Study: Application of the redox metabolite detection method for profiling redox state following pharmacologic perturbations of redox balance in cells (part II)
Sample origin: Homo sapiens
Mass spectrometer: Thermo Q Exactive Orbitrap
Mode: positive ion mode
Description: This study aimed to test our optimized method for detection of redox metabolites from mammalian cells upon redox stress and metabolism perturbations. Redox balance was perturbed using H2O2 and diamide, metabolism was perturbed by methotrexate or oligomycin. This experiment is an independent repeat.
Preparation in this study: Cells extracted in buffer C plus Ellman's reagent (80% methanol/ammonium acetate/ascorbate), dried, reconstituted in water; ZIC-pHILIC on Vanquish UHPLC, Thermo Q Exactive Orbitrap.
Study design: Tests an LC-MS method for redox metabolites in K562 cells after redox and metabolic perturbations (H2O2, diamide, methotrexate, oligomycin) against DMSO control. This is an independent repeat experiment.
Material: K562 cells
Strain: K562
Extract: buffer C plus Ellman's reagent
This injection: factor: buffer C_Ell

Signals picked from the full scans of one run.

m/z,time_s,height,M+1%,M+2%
252.053,204,3.1e5,-,-
391.072,204,2.1e5,-,-
127.039,204,1.7e5,-,-
376.101,204,1.6e5,-,-
461.254,204,9.8e4,-,-
270.141,204,7.6e4,-,-
415.211,204,7.1e4,-,-
709.196,206,3.4e5,44,-
229.154,206,2.7e5,-,-
147.076,206,1.5e5,-,-
153.066,206,1.5e5,-,-
286.103,206,1.4e5,-,-
480.948,206,1.4e5,-,-
257.152,206,6.9e4,-,-
492.404,206,6.4e4,-,-
645.065,208,1.7e5,-,-
910.848,208,1.6e5,-,-
91.054,208,8.8e4,-,-
225.196,208,5.2e4,-,-
375.098,210,9.0e5,-,-
355.112,210,6.8e5,-,-
122.096,210,2.4e5,-,-
245.149,210,2.2e5,-,-
167.081,210,1.8e5,-,-
233.151,210,1.5e5,-,-
154.061,210,1.4e5,-,-
142.086,210,1.3e5,-,-
685.096,210,9.2e4,-,-
147.092,210,8.0e4,-,-
399.127,212,2.1e5,-,-
104.070,212,2.1e5,-,-
803.041,212,1.8e5,-,-
331.108,212,1.5e5,-,-
916.831,212,1.3e5,-,-
468.034,212,9.8e4,-,-
85.028,212,8.6e4,-,-
127.086,215,7.0e5,-,-
170.072,215,6.5e5,-,-
138.102,215,3.6e5,-,-
151.061,215,3.5e5,-,-
146.027,215,3.4e5,-,-
158.154,215,3.0e5,-,-
901.860,215,2.5e5,-,-
191.164,215,1.7e5,-,-
610.183,215,1.2e5,-,-
241.154,215,1.0e5,-,-
238.107,215,8.8e4,-,-
507.924,215,8.6e4,-,-
344.181,215,8.5e4,-,-
230.141,215,7.9e4,-,-
134.060,217,7.6e5,-,-
283.103,217,5.2e5,-,-
113.071,217,4.4e5,-,-
478.001,217,3.3e5,-,-
124.076,217,3.0e5,-,-
171.077,217,2.7e5,-,-
426.205,217,2.5e5,-,-
139.050,217,1.7e5,-,-
87.398,217,8.8e4,-,-
120.044,217,6.2e4,-,-
900.858,219,6.3e5,-,-
118.123,219,4.7e5,-,-
474.044,219,3.1e5,-,-
158.117,219,1.1e5,-,-
480.948,219,1.0e5,-,-
151.061,221,8.2e5,-,-
312.130,221,5.3e5,-,-
150.112,221,4.9e5,-,-
445.927,221,3.5e5,-,-
902.856,221,2.8e5,-,-
894.848,221,2.8e5,48,-
473.980,221,2.4e5,-,-
123.092,221,2.4e5,-,-
121.040,221,1.8e5,-,-
97.653,221,1.7e5,-,-
172.152,221,1.4e5,-,-
474.054,221,1.3e5,-,-
91.054,221,1.3e5,-,-
901.952,221,1.2e5,-,-
205.086,221,1.2e5,-,-
356.115,221,1.2e5,-,-
389.239,221,9.5e4,-,-
783.569,221,9.0e4,-,-
97.102,221,8.2e4,-,-
87.399,221,8.1e4,-,-
112.076,221,6.7e4,-,-
662.020,223,5.1e5,25,-
502.040,223,4.1e5,-,-
277.199,223,3.7e5,-,-
599.057,223,3.6e5,-,-
104.070,223,3.2e5,-,-
111.493,223,2.8e5,-,-
689.213,223,2.5e5,-,-
209.102,223,1.8e5,-,-
97.651,223,1.6e5,-,-
241.093,223,1.5e5,-,-
422.977,223,1.5e5,-,-
208.169,223,1.4e5,-,-
620.435,223,1.4e5,-,-
83.060,223,1.3e5,-,-
